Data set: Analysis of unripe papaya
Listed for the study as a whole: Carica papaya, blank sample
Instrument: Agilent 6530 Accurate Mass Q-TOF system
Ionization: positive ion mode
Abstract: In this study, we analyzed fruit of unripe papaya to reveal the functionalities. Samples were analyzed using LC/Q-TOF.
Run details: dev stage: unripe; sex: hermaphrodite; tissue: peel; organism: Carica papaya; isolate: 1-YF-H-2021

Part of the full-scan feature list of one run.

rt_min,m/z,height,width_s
20.51,182.980,1.6e3,9
20.53,182.976,1.6e3,3
20.54,129.054,2.1e3,12
20.54,101.064,1.5e3,4
20.56,113.963,1.5e3,35
20.56,223.063,1.2e3,12
20.57,109.944,1.6e3,25
20.57,101.061,1.5e3,4
20.62,96.961,1.3e3,15
20.62,128.954,1.6e3,2
20.64,128.951,1.4e3,23
20.64,182.981,1.3e3,4
20.67,184.115,1.6e3,27
20.70,111.984,1.2e3,12
20.73,694.140,1.2e3,14
20.75,182.976,1.2e3,3
20.75,251.185,1.6e3,6
20.82,131.930,1.6e3,34
20.82,182.979,1.3e3,2
20.85,489.331,1.2e3,2
20.89,182.977,1.5e3,2
20.90,175.976,1.4e3,27
20.92,124.963,1.3e3,23
20.94,140.955,2.0e3,2
20.97,96.962,1.3e3,7
20.98,158.001,1.9e3,34
20.98,140.953,2.7e3,80
21.00,103.956,1.3e3,78
21.04,111.984,1.3e3,17
21.04,223.065,1.3e3,10
21.06,77.501,1.2e3,1
21.09,184.114,1.6e3,14
21.11,342.264,2.6e3,4
21.12,171.149,1.7e3,9
21.13,122.053,3.0e3,21
21.14,182.981,1.5e3,2
21.16,238.182,1.7e3,2
21.16,96.962,1.4e3,12
21.21,59.051,1.2e3,1
21.21,223.063,1.3e3,4
21.28,924.014,2.9e3,21
21.28,184.115,1.4e3,11
21.31,128.952,1.4e3,39
21.32,88.932,1.2e3,25
21.33,238.181,1.9e3,9
21.35,182.979,1.5e3,6
21.41,223.064,1.4e3,11
21.44,158.003,1.8e3,1
21.44,113.963,1.5e3,8
21.45,96.962,1.2e3,18
21.46,182.977,1.4e3,5
21.48,182.981,1.5e3,2
21.50,158.001,1.7e3,14
21.52,122.053,3.1e3,21
21.53,924.014,2.5e3,21
21.54,223.065,1.5e3,4
21.60,131.930,1.5e3,49
21.61,238.181,1.8e3,19
21.62,694.139,1.3e3,10
21.63,223.066,1.2e3,4
21.65,182.977,1.6e3,6
21.65,121.138,2.6e3,21
21.67,113.963,1.5e3,13
21.70,128.951,1.5e3,6
21.70,223.065,1.4e3,4
21.75,109.944,1.2e3,41
21.76,113.963,1.5e3,42
21.77,182.979,1.6e3,5
21.78,121.137,1.7e3,1
21.79,96.961,1.2e3,4
21.81,158.002,1.9e3,8
21.83,223.063,1.6e3,14
21.87,182.979,1.7e3,5
21.89,128.952,1.4e3,14
21.92,87.925,1.5e3,16
21.92,182.977,1.4e3,4
21.97,238.181,2.0e3,18
21.97,182.981,1.7e3,4
21.97,223.066,1.3e3,1
21.98,217.106,1.2e3,10
22.03,131.930,1.4e3,22
22.05,182.981,1.4e3,7
22.06,924.014,2.7e3,21
22.07,158.001,1.5e3,9
22.07,238.178,1.3e3,5
22.11,694.135,1.2e3,2
22.12,238.181,1.6e3,7
22.12,223.064,1.7e3,9
22.12,217.106,1.5e3,6
22.13,265.201,2.2e3,3
22.13,111.984,1.4e3,47
22.14,140.956,1.7e3,4
22.14,265.199,2.1e3,3
22.16,103.956,1.2e3,29
22.18,128.951,1.6e3,30
22.21,158.001,1.5e3,16
22.23,105.033,1.6e3,7
22.24,238.179,1.6e3,2
22.27,223.064,1.6e3,10
22.27,182.979,1.5e3,9
22.29,111.045,2.5e3,8
22.29,115.076,1.7e3,12
22.31,175.096,3.1e3,8
22.31,238.180,1.5e3,16
22.33,109.943,1.3e3,4
22.35,140.952,2.0e3,2
22.37,59.053,1.2e3,2
22.45,924.015,2.7e3,21
22.46,223.063,1.6e3,8
22.47,113.963,1.5e3,3
22.49,223.066,1.6e3,4
22.50,217.107,1.2e3,18
22.53,124.963,1.2e3,27
22.54,123.044,1.4e3,8
22.56,140.956,1.5e3,3
22.56,238.180,1.5e3,9
22.58,223.063,1.4e3,2
22.63,182.979,1.5e3,3
22.65,140.956,1.7e3,2
22.67,924.015,2.6e3,21
22.67,158.001,1.3e3,9
22.68,103.956,1.2e3,6
22.68,128.953,1.2e3,31
22.70,111.984,1.4e3,58
22.73,182.981,1.3e3,4
22.75,163.075,1.3e3,17
22.80,182.976,1.3e3,2
22.86,182.980,1.6e3,5
22.87,238.180,1.2e3,4
22.88,131.930,1.5e3,7
22.90,140.957,1.9e3,3
22.90,223.063,1.8e3,8
22.90,101.070,1.3e3,10
22.91,140.953,2.0e3,3
22.92,113.963,1.4e3,23
22.93,98.962,1.3e3,8
22.95,217.107,1.3e3,32
22.97,140.955,1.7e3,3
23.02,158.001,1.4e3,17
23.03,223.064,1.9e3,11
23.04,128.950,1.2e3,4
23.06,238.180,1.6e3,9
23.07,109.944,1.7e3,27
23.07,163.075,1.2e3,8
23.08,157.998,1.3e3,2
23.09,128.953,1.2e3,2
23.10,238.180,1.2e3,6
23.11,182.978,1.6e3,12
23.15,217.105,1.4e3,6
23.16,113.963,1.4e3,40
23.18,694.142,1.3e3,6
23.19,163.076,1.2e3,4
23.21,182.981,1.5e3,3
23.25,182.976,1.2e3,1
23.26,157.999,1.2e3,1
23.26,140.955,1.9e3,25
23.26,101.070,1.4e3,17
23.26,88.932,1.2e3,22
23.27,182.978,1.6e3,6
23.29,128.952,1.3e3,13
23.33,238.181,1.5e3,3
23.33,98.962,1.3e3,6
23.34,217.108,1.4e3,12
23.39,223.063,2.3e3,14
23.43,214.180,2.2e3,13
23.46,182.980,1.8e3,8
23.48,182.976,1.5e3,2
23.48,175.976,1.2e3,11
23.52,223.064,2.1e3,30
23.54,239.128,1.4e3,21
23.55,238.180,1.5e3,18
23.55,279.217,1.2e3,12
23.56,87.925,1.3e3,33
23.56,924.013,2.9e3,21
23.56,182.982,1.8e3,4
23.57,140.955,1.8e3,10
23.58,103.955,1.2e3,8
23.59,158.001,1.2e3,5
23.61,115.110,1.7e3,3
23.64,59.051,2.8e3,8
23.64,115.112,1.8e3,5
23.68,109.944,1.4e3,6
23.72,261.110,2.7e3,9
23.72,239.129,2.4e3,7
23.72,140.955,1.6e3,10
23.74,924.014,2.3e3,20
23.75,182.979,1.7e3,4
23.77,279.217,1.6e3,7
23.80,124.963,1.2e3,37
23.81,140.957,1.3e3,2
23.81,238.181,1.3e3,8
23.81,182.978,1.2e3,3
23.84,261.110,1.6e3,4
23.85,221.138,2.1e3,5
23.85,182.974,1.2e3,2
23.86,239.128,1.5e3,3
23.88,115.076,2.5e3,5
23.88,299.183,1.3e3,6
23.90,239.130,2.0e3,2
23.91,182.980,1.8e3,10
